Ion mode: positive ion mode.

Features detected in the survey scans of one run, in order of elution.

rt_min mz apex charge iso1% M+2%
17.75 686.638 6.0e1 - - -
17.75 657.585 5.4e1 - - -
17.75 537.504 4.9e1 - - -
17.75 533.472 4.0e1 - - -
17.75 495.474 2.2e1 - - -
17.75 473.356 2.1e1 - - -
17.75 410.359 1.6e1 - - -
17.76 694.674 7.3e1 - - -
17.76 538.527 7.1e1 - - -
17.76 551.526 6.5e1 - - -
17.76 565.539 6.5e1 - - -
17.76 536.507 6.1e1 - - -
17.76 613.545 5.4e1 - - -
17.76 561.504 5.3e1 - - -
17.76 716.675 5.3e1 - - -
17.76 677.665 5.2e1 - - -
17.76 671.606 5.2e1 - - -
17.76 523.495 4.6e1 - - -
17.76 714.666 4.5e1 - - -
17.76 571.486 3.8e1 - - -
17.76 532.487 3.7e1 - - -
17.76 406.331 2.7e1 - - -
17.76 475.391 2.0e1 - - -
17.77 690.662 7.1e1 - - -
17.77 617.574 6.9e1 - - -
17.77 589.532 6.0e1 - - -
17.77 655.592 5.3e1 - - -
17.77 754.689 3.4e1 - - -
17.77 663.450 3.2e1 - - -
17.77 733.562 2.5e1 - - -
17.78 663.649 6.2e1 - - -
17.78 657.603 5.6e1 - - -
17.78 526.532 5.3e1 - - -
17.78 689.640 5.2e1 - - -
17.78 572.508 5.0e1 - - -
17.78 557.471 3.7e1 - - -
17.78 598.616 3.7e1 - - -
17.78 558.488 3.4e1 - - -
17.78 555.550 3.4e1 - - -
17.78 519.465 3.1e1 - - -
17.78 670.626 5.2e1 - - -
17.78 625.526 4.3e1 - - -
17.78 391.283 1.9e1 - - -
17.79 547.496 4.8e1 - - -
17.79 709.641 3.8e1 - - -
17.82 306.890 7.0e1 - - -
17.82 117.960 6.6e1 - - -
17.82 100.113 4.1e1 - - -
17.83 240.891 4.4e1 - - -
17.83 139.925 2.9e1 - - -
17.83 201.973 2.7e1 - - -
17.83 125.962 5.0e1 - - -
17.83 256.908 4.9e1 - - -
17.83 158.003 2.8e1 - - -
17.84 159.965 4.7e1 - - -
17.84 201.008 4.3e1 - - -
17.84 126.965 3.9e1 - - -
17.84 283.905 2.8e1 - - -
17.85 114.972 3.9e1 - - -
17.85 130.005 1.5e1 - - -
17.87 254.912 5.9e1 - - -
17.87 458.739 3.0e1 - - -
17.87 153.984 2.8e1 - - -
17.87 212.888 2.7e1 - - -
17.88 254.917 6.7e1 - - -
17.88 396.742 4.3e1 - - -
17.88 171.992 3.2e1 - - -
17.88 124.955 2.0e1 - - -
17.88 427.752 1.6e1 - - -
17.89 341.810 6.3e1 - - -
17.89 353.840 4.8e1 - - -
17.89 174.956 4.1e1 - - -
17.89 133.930 5.6e1 - - -
17.89 217.861 2.8e1 - - -
17.89 148.935 2.1e1 - - -
17.89 429.732 1.9e1 - - -
17.90 391.798 2.7e1 - - -
17.90 108.962 1.7e1 - - -
17.91 176.970 2.2e1 - - -
17.91 375.781 1.5e1 - - -
17.92 126.961 3.1e1 - - -
17.93 270.891 3.6e1 - - -
17.93 420.794 3.2e1 - - -
17.93 143.959 3.0e1 - - -
17.93 127.964 3.0e1 - - -
17.93 185.988 2.1e1 - - -
17.93 277.873 1.9e1 - - -
17.93 102.012 1.2e1 - - -
17.93 214.886 1.2e1 - - -
17.94 169.978 7.2e1 - - -
17.94 149.953 5.1e1 - - -
17.94 156.966 4.1e1 - - -
17.94 158.004 2.0e1 - - -
17.94 109.022 1.7e1 - - -
17.94 287.884 4.5e1 - - -
17.94 259.890 4.4e1 - - -
17.94 236.939 1.8e1 - - -
17.95 299.901 3.5e1 - - -
17.95 276.894 2.7e1 - - -
17.95 480.718 2.3e1 - - -
